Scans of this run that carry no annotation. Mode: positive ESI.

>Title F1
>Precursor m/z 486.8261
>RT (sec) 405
89.0600 ... 5.1
133.0853 ... 9.7
177.1108 ... 3.2
211.2039 ... 6.6
232.1284 ... 3.5
255.2320 ... 100.0
256.2345 ... 13.6
337.2305 ... 4.0
373.2177 ... 3.7
478.3188 ... 5.5
478.8129 ... 4.7
485.3164 ... 4.3
486.8232 ... 4.9

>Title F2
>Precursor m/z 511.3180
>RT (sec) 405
89.0592 ... 8.7
121.1002 ... 3.4
123.1154 ... 3.1
133.0857 ... 8.1
144.0797 ... 3.2
227.2003 ... 28.2
228.2076 ... 3.8
232.1328 ... 4.1
255.2314 ... 92.5
256.2370 ... 18.6
500.3256 ... 4.3
500.8278 ... 7.7
508.8379 ... 6.3
511.3168 ... 100.0

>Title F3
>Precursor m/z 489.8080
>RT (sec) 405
81.0713 ... 4.3
89.0589 ... 10.8
95.0826 ... 3.8
133.0871 ... 14.8
166.0988 ... 3.8
177.1105 ... 5.3
227.2014 ... 4.9
255.2327 ... 100.0
256.2338 ... 35.4
257.2394 ... 4.6
478.3158 ... 5.3
478.8142 ... 8.1
487.3597 ... 28.1
489.8055 ... 96.1

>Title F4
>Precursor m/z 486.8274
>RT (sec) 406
89.0612 ... 6.7
133.0853 ... 6.1
166.0880 ... 3.9
211.2062 ... 10.5
255.2319 ... 100.0
256.2344 ... 15.1
257.2418 ... 4.8
478.3120 ... 6.2
478.8229 ... 3.5
485.3029 ... 8.4
486.8329 ... 3.3

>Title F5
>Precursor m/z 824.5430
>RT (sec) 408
255.2315 ... 4.1
256.2359 ... 3.9
257.2388 ... 1.2
595.3305 ... 2.7
820.5862 ... 2.7
824.5432 ... 100.0

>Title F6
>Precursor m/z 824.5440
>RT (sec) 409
255.2310 ... 4.0
256.2350 ... 3.4
595.3318 ... 2.2
820.5876 ... 3.5
821.5861 ... 2.1
824.5428 ... 100.0

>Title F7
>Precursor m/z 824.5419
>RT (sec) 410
255.2333 ... 4.0
256.2353 ... 3.4
257.2376 ... 1.6
595.3295 ... 2.7
820.5900 ... 2.3
824.5424 ... 100.0

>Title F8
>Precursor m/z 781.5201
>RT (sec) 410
779.5131 ... 100.0
781.5198 ... 10.1

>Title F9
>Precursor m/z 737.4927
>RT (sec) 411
735.4872 ... 100.0
737.4936 ... 10.9

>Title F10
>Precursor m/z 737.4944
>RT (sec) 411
735.4874 ... 100.0
737.4940 ... 10.2

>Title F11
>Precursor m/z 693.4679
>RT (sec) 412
691.4608 ... 100.0
693.4671 ... 10.1

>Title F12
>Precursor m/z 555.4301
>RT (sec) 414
133.0858 ... 3.4
255.2323 ... 100.0
256.2355 ... 17.3
537.3999 ... 15.2
538.4059 ... 5.2
555.4320 ... 5.7

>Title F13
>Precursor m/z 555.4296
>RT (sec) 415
89.0597 ... 3.3
133.0858 ... 3.2
255.2320 ... 100.0
256.2357 ... 18.0
537.3999 ... 17.6
538.4024 ... 5.1
555.4299 ... 7.5

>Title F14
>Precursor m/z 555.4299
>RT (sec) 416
255.2323 ... 100.0
256.2357 ... 18.2
537.3999 ... 17.5
538.4014 ... 5.3
555.4304 ... 7.8

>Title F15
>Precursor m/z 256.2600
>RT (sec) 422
83.0486 ... 1.7
88.0755 ... 1.6
89.0776 ... 2.1
95.0845 ... 1.4
97.0656 ... 1.8
102.0910 ... 3.2
168.9818 ... 1.3
186.1904 ... 3.3
219.2063 ... 1.3
234.9402 ... 2.0
239.1534 ... 1.6
256.2639 ... 100.0

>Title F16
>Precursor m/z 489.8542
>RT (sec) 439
129.0582 ... 4.3
133.0900 ... 7.2
166.0937 ... 3.9
171.1360 ... 9.8
177.1099 ... 6.8
283.2641 ... 100.0
284.2668 ... 32.0
289.1823 ... 5.9
293.6877 ... 7.1
306.2533 ... 4.3
481.2538 ... 4.6
487.1765 ... 4.1
487.3396 ... 12.6
488.2976 ... 6.5

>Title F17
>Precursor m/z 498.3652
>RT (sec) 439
89.0606 ... 4.1
147.1180 ... 4.8
155.1780 ... 4.1
177.1152 ... 6.1
188.1005 ... 9.5
239.2336 ... 6.9
240.2368 ... 5.5
261.9680 ... 4.3
283.2623 ... 100.0
284.2631 ... 25.8
307.2220 ... 5.6
457.2850 ... 4.1
492.3314 ... 7.0
495.3333 ... 11.9

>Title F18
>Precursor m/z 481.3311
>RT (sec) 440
89.0598 ... 17.3
95.0849 ... 4.1
133.0844 ... 19.6
177.1122 ... 6.8
178.1165 ... 3.4
239.2364 ... 3.8
283.2633 ... 100.0
284.2696 ... 23.8
479.3398 ... 3.6

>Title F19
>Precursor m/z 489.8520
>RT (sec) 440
89.0591 ... 14.7
133.0855 ... 9.1
165.1563 ... 3.2
171.1394 ... 20.7
177.1163 ... 5.4
199.1357 ... 4.7
199.1647 ... 3.7
221.1358 ... 3.9
232.1284 ... 4.6
237.2238 ... 3.9
283.2624 ... 100.0
284.2682 ... 33.1
488.2976 ... 16.7

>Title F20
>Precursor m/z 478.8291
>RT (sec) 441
89.0577 ... 11.7
133.0876 ... 11.4
177.1136 ... 13.0
210.1135 ... 3.7
232.1314 ... 5.7
239.2465 ... 4.6
259.1096 ... 3.2
283.2628 ... 100.0
284.2668 ... 25.3
470.8114 ... 3.0

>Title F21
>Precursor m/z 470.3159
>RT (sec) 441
85.0992 ... 5.0
89.0618 ... 8.5
95.0818 ... 4.8
133.0882 ... 5.2
177.1083 ... 4.7
197.0469 ... 3.6
239.2437 ... 5.6
283.2625 ... 100.0
284.2665 ... 26.7
285.2665 ... 6.2
320.6817 ... 3.2
351.2019 ... 4.8
467.5401 ... 4.0
470.3142 ... 6.1

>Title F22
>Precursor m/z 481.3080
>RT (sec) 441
89.0603 ... 7.5
95.0846 ... 2.1
131.0700 ... 1.8
133.0853 ... 10.1
177.1135 ... 5.8
188.1047 ... 1.5
239.2360 ... 4.3
283.2631 ... 49.4
284.2682 ... 9.0
479.3368 ... 2.0
481.3073 ... 100.0

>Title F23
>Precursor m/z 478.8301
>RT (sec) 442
85.0988 ... 7.6
87.0436 ... 4.5
89.0594 ... 12.5
109.0962 ... 3.8
133.0852 ... 10.6
165.1651 ... 3.4
177.1153 ... 14.1
221.1382 ... 3.5
239.2383 ... 11.5
283.2639 ... 100.0
284.2649 ... 28.6
416.9356 ... 3.0
477.3267 ... 3.0
478.8279 ... 3.4

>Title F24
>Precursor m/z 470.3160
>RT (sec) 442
89.0604 ... 16.4
97.0998 ... 4.4
133.0866 ... 4.6
166.0914 ... 7.4
239.2354 ... 11.8
240.1638 ... 3.8
255.1445 ... 4.4
279.1419 ... 3.7
283.2641 ... 100.0
284.2694 ... 16.7
285.2643 ... 4.6
375.1974 ... 4.8
377.2074 ... 9.4
470.3167 ... 7.6

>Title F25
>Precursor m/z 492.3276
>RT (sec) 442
109.1032 ... 6.1
133.0843 ... 5.5
144.0778 ... 3.5
171.1357 ... 5.8
177.1126 ... 3.9
190.1635 ... 3.5
239.2382 ... 5.3
265.1707 ... 3.4
283.2643 ... 100.0
284.2652 ... 6.6
285.2761 ... 4.8
307.2176 ... 5.5
359.1462 ... 3.9
393.2114 ... 3.8

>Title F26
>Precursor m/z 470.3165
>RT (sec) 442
95.0853 ... 7.1
109.1041 ... 5.4
111.0752 ... 5.3
122.0631 ... 6.7
133.0854 ... 14.3
177.1127 ... 6.7
188.1021 ... 7.3
205.0920 ... 4.4
221.1369 ... 10.4
239.2357 ... 12.1
283.2628 ... 100.0
284.2637 ... 17.2
467.2913 ... 5.5
470.3162 ... 23.4

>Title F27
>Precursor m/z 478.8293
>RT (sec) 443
85.1033 ... 4.7
89.0601 ... 10.4
90.0643 ... 4.8
133.0876 ... 5.1
171.1383 ... 4.2
177.1111 ... 5.7
283.2641 ... 100.0
284.2648 ... 25.6
421.2408 ... 3.3
470.3253 ... 3.3
478.8224 ... 3.3

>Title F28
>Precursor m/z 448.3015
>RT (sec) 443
89.0579 ... 4.7
97.0952 ... 4.5
98.9865 ... 9.5
133.0851 ... 13.9
137.1315 ... 4.6
166.0921 ... 5.3
171.1377 ... 18.7
177.1170 ... 9.0
210.1172 ... 7.8
221.2309 ... 4.7
231.0994 ... 5.3
239.2339 ... 12.5
283.2644 ... 100.0
284.2682 ... 13.2

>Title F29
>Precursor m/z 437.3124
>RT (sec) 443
85.1014 ... 4.6
89.0596 ... 26.1
102.1188 ... 4.4
111.0766 ... 4.6
133.0843 ... 32.6
174.0827 ... 6.9
177.1117 ... 16.5
221.1309 ... 8.4
239.2382 ... 16.4
283.2628 ... 100.0
284.2660 ... 37.6
327.2037 ... 6.1
377.2726 ... 6.4
435.3061 ... 10.6

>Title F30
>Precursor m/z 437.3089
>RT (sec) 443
89.0589 ... 26.5
98.9862 ... 7.8
102.0686 ... 11.6
133.0847 ... 26.1
142.0903 ... 6.2
177.1109 ... 14.3
221.2167 ... 8.4
239.2332 ... 14.2
283.2045 ... 6.1
283.2626 ... 100.0
284.2701 ... 17.1
285.2694 ... 5.8
434.7794 ... 7.9
435.2983 ... 6.1

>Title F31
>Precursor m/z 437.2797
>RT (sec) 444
81.0711 ... 18.9
85.0981 ... 14.5
98.9836 ... 18.6
102.0728 ... 22.6
109.1031 ... 12.3
133.0877 ... 50.6
168.1056 ... 15.4
177.1162 ... 11.6
239.2370 ... 16.0
265.1758 ... 11.3
283.2631 ... 100.0
284.2648 ... 15.7
375.2803 ... 10.4
437.2817 ... 49.4

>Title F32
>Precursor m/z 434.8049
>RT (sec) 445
89.0614 ... 31.2
111.1238 ... 13.7
123.1202 ... 15.8
151.1558 ... 18.8
180.9830 ... 12.5
202.0910 ... 14.2
239.2359 ... 21.3
281.1634 ... 13.3
283.2615 ... 100.0
324.0359 ... 14.2
336.2284 ... 12.9
375.3016 ... 12.1
378.2751 ... 13.3
425.2592 ... 12.5

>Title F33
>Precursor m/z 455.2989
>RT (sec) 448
120.0763 ... 5.9
149.1319 ... 5.1
171.1286 ... 7.4
203.1913 ... 5.1
207.1346 ... 4.9
239.1704 ... 3.6
283.2645 ... 13.9
333.0898 ... 3.6
335.2337 ... 6.5
336.1902 ... 5.5
412.9115 ... 4.6
415.2675 ... 5.7
453.0421 ... 4.2
455.3008 ... 100.0

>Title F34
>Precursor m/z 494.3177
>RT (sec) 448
89.0623 ... 10.2
161.1351 ... 7.5
166.0957 ... 7.9
175.1119 ... 6.8
217.0489 ... 6.0
253.1333 ... 10.8
255.2260 ... 39.6
283.2649 ... 100.0
284.2630 ... 41.9
309.2795 ... 16.2
325.2076 ... 6.6
336.2569 ... 10.4
481.2851 ... 6.0
494.3211 ... 24.1

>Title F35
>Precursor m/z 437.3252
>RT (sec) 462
98.9855 ... 4.9
137.1279 ... 2.5
167.0400 ... 2.9
199.1690 ... 3.3
201.1035 ... 2.6
209.0608 ... 2.4
212.1018 ... 2.5
284.2752 ... 2.5
313.1813 ... 2.8
377.2532 ... 2.7
381.2270 ... 2.4
419.3572 ... 2.8
435.3235 ... 4.1
437.3235 ... 100.0

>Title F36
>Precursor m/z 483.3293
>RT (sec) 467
117.0912 ... 3.9
208.0601 ... 3.9
265.2639 ... 4.9
440.2247 ... 3.1
464.2874 ... 3.6
465.3267 ... 3.3
481.2681 ... 7.0
481.3518 ... 100.0

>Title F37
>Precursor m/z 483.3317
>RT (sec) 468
95.0827 ... 6.9
151.1486 ... 7.6
171.1089 ... 11.8
177.1148 ... 9.1
202.8662 ... 5.7
207.1414 ... 7.9
227.2070 ... 5.9
252.0828 ... 5.7
271.1992 ... 5.7
383.9938 ... 6.9
464.9655 ... 5.7
481.2983 ... 12.3
481.3508 ... 100.0
483.3338 ... 72.7

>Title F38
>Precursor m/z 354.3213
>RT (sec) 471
75.0258 ... 16.8
77.0039 ... 12.4
95.0167 ... 19.5
129.8354 ... 11.1
131.0888 ... 14.1
176.1231 ... 13.1
181.2036 ... 14.4
215.0312 ... 10.1
289.2563 ... 10.1
310.3038 ... 10.7
314.2988 ... 11.7
331.3024 ... 100.0
332.3095 ... 22.1
354.3161 ... 79.5

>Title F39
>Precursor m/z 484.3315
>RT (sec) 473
89.0597 ... 7.9
109.0928 ... 4.3
133.0898 ... 7.4
155.0972 ... 4.2
166.0892 ... 10.8
171.1379 ... 6.7
227.2010 ... 9.3
228.2023 ... 7.0
267.2848 ... 5.7
311.2959 ... 100.0
312.3005 ... 23.9
334.1981 ... 4.3
347.3364 ... 4.9
481.2665 ... 4.8

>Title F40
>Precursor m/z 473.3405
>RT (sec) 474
89.0607 ... 33.1
131.0734 ... 4.1
133.0869 ... 17.4
141.1709 ... 5.1
155.0960 ... 12.0
171.1365 ... 13.0
177.1160 ... 16.0
221.1387 ... 8.3
227.1995 ... 12.3
311.2948 ... 100.0
312.2944 ... 21.2
470.3560 ... 7.6
471.3276 ... 15.9
473.3456 ... 5.5

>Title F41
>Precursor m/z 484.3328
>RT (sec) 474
83.0854 ... 3.4
89.0571 ... 9.7
97.1009 ... 3.4
111.1076 ... 3.1
123.1175 ... 6.8
133.0847 ... 18.3
177.1141 ... 3.4
267.2690 ... 10.0
311.2945 ... 100.0
312.2985 ... 20.3
340.2179 ... 3.4

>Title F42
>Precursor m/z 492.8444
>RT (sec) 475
81.0723 ... 3.6
89.0584 ... 12.1
97.0994 ... 6.6
111.1155 ... 3.5
117.0936 ... 4.2
133.0853 ... 24.5
155.0983 ... 4.5
177.1141 ... 7.2
221.1396 ... 3.8
249.2559 ... 5.0
267.2712 ... 6.1
311.2942 ... 100.0
312.2956 ... 23.4

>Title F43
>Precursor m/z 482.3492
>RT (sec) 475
83.0854 ... 5.2
89.0574 ... 5.2
99.0788 ... 4.1
133.0876 ... 9.0
171.1404 ... 3.1
188.1017 ... 3.2
267.2697 ... 5.7
311.2952 ... 100.0
312.3013 ... 15.4
351.1964 ... 3.5
377.2165 ... 3.6
480.2942 ... 7.2
480.5469 ... 6.0

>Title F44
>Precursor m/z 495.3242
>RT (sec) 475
87.0431 ... 1.2
89.0608 ... 5.6
109.0998 ... 1.1
133.0849 ... 7.8
177.1121 ... 4.1
199.1247 ... 1.5
221.1360 ... 1.7
265.1633 ... 1.2
267.2655 ... 1.5
311.2950 ... 35.8
312.2987 ... 9.0
495.3230 ... 100.0

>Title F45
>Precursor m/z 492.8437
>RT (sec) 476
89.0604 ... 25.0
131.0726 ... 5.1
133.0842 ... 12.9
177.1140 ... 5.9
188.1032 ... 5.0
265.1663 ... 8.1
267.2682 ... 11.2
297.2749 ... 5.9
311.2948 ... 100.0
312.3008 ... 11.1
352.2079 ... 8.2
377.2257 ... 7.0
484.3409 ... 6.0
491.3344 ... 8.0

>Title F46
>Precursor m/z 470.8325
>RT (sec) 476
109.1018 ... 7.3
133.0872 ... 20.2
146.0933 ... 4.6
171.1387 ... 5.2
177.1127 ... 7.0
208.9624 ... 5.7
267.2679 ... 13.8
291.2286 ... 9.1
311.2945 ... 100.0
312.3022 ... 9.4
353.2155 ... 5.3
423.3618 ... 4.5
468.5470 ... 5.1
469.2202 ... 4.9

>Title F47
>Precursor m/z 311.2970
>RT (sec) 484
85.1003 ... 1.4
88.0762 ... 1.6
117.0970 ... 1.8
123.1160 ... 1.2
151.1507 ... 1.6
169.1004 ... 1.2
266.7167 ... 0.9
270.2727 ... 2.1
271.2854 ... 0.9
279.0645 ... 1.6
309.1259 ... 1.1
309.3089 ... 0.9
311.2949 ... 100.0

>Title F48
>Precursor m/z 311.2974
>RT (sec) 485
83.0846 ... 1.3
85.1030 ... 1.2
98.0892 ... 1.1
109.1036 ... 1.6
111.1179 ... 2.3
123.1202 ... 2.1
147.1161 ... 1.4
260.8699 ... 1.4
271.0331 ... 1.1
272.2906 ... 1.1
283.9242 ... 1.4
293.2760 ... 1.2
309.3511 ... 1.9
311.2943 ... 100.0

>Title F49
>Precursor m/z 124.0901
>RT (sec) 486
124.0396 ... 10.4
124.0867 ... 100.0

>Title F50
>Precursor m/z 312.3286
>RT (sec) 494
97.1014 ... 4.5
130.8671 ... 6.8
135.1178 ... 5.2
196.1818 ... 7.0
231.2036 ... 5.8
234.2256 ... 4.3
238.9027 ... 5.0
251.1358 ... 6.6
308.9007 ... 4.3
310.3134 ... 4.1
312.3253 ... 100.0

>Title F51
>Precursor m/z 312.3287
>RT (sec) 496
83.0860 ... 5.3
103.0938 ... 8.0
133.1008 ... 7.3
158.1814 ... 6.3
186.8769 ... 8.0
235.0983 ... 4.8
270.2757 ... 13.8
283.1802 ... 4.0
293.2059 ... 5.3
310.3117 ... 10.6
312.3263 ... 100.0

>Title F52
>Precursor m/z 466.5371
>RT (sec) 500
89.0593 ... 11.1
113.0623 ... 5.3
134.0862 ... 4.9
174.0535 ... 4.7
199.1703 ... 6.2
239.1525 ... 6.2
293.0398 ... 5.1
296.6967 ... 4.9
334.2752 ... 4.7
344.1921 ... 5.1
370.9970 ... 4.5
373.1089 ... 6.9
464.1438 ... 6.2
466.5333 ... 100.0

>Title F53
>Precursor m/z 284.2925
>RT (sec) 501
81.0664 ... 4.1
83.0872 ... 6.6
97.1014 ... 4.1
129.0896 ... 4.9
139.1139 ... 4.4
167.1793 ... 4.8
181.1605 ... 2.7
183.1069 ... 3.9
201.1256 ... 6.1
240.2703 ... 3.7
266.2798 ... 3.7
281.8885 ... 4.1
284.2953 ... 100.0

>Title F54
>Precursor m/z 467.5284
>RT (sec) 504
175.0931 ... 58.7
187.1449 ... 100.0
190.9971 ... 60.9
214.2348 ... 76.1
259.1801 ... 60.9
303.3105 ... 63.1
311.2321 ... 52.2
314.2987 ... 52.2
345.2802 ... 52.2
353.1532 ... 56.6
369.2113 ... 52.2
369.2729 ... 82.7
448.4541 ... 82.7
452.8151 ... 73.9

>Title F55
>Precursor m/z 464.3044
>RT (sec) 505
117.0884 ... 61.5
179.1524 ... 56.4
191.1084 ... 43.6
283.0324 ... 43.6
283.1735 ... 69.2
299.0611 ... 48.7
301.0725 ... 71.8
381.0225 ... 100.0
385.2937 ... 41.0
393.2944 ... 87.2
461.2963 ... 82.0
464.3048 ... 56.4

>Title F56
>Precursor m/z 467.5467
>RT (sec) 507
109.1004 ... 100.0
134.0919 ... 61.9
154.9983 ... 61.9
162.9025 ... 66.7
232.1390 ... 54.8
266.9929 ... 52.4
284.8018 ... 54.8
300.2610 ... 76.2
341.2683 ... 69.1
347.2042 ... 64.3
357.0710 ... 81.0
381.1565 ... 83.3
438.9029 ... 45.2
464.8040 ... 57.2

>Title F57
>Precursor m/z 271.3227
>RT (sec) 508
109.0990 ... 64.0
200.8975 ... 96.0
268.2120 ... 100.0

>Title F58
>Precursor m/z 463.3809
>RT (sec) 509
99.1131 ... 38.6
127.0766 ... 21.3
161.1306 ... 20.5
181.0900 ... 20.5
195.1113 ... 26.8
203.1272 ... 21.3
216.1824 ... 22.8
272.9768 ... 26.0
295.2289 ... 22.8
299.0745 ... 27.6
311.2952 ... 36.2
445.3585 ... 29.1
446.3765 ... 22.8
463.3824 ... 100.0

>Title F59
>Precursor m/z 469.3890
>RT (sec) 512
83.0885 ... 9.4
151.1113 ... 5.1
273.1201 ... 3.7
318.9389 ... 8.3
360.0426 ... 3.5
445.3127 ... 3.4
466.3958 ... 3.9
466.5368 ... 71.3
467.2868 ... 4.0
467.3381 ... 42.7
467.4811 ... 4.7
467.5410 ... 44.8
467.8389 ... 3.7
469.3840 ... 100.0

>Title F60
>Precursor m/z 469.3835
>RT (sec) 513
87.0432 ... 3.5
113.1366 ... 3.1
115.1070 ... 3.0
133.0836 ... 3.7
162.9065 ... 3.7
164.9081 ... 3.8
171.0123 ... 4.6
173.0925 ... 3.2
407.2328 ... 3.7
466.4854 ... 3.8
466.5340 ... 57.1
467.3314 ... 20.3
467.5354 ... 27.3
469.3830 ... 100.0

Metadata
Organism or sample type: Homo sapiens
Instrument: maXis
Study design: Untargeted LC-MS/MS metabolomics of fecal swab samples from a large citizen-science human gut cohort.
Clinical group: unhealthy (not otherwise specified)
Material: feces
Extract: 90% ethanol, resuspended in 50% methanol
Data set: AmericanGut3K dataset
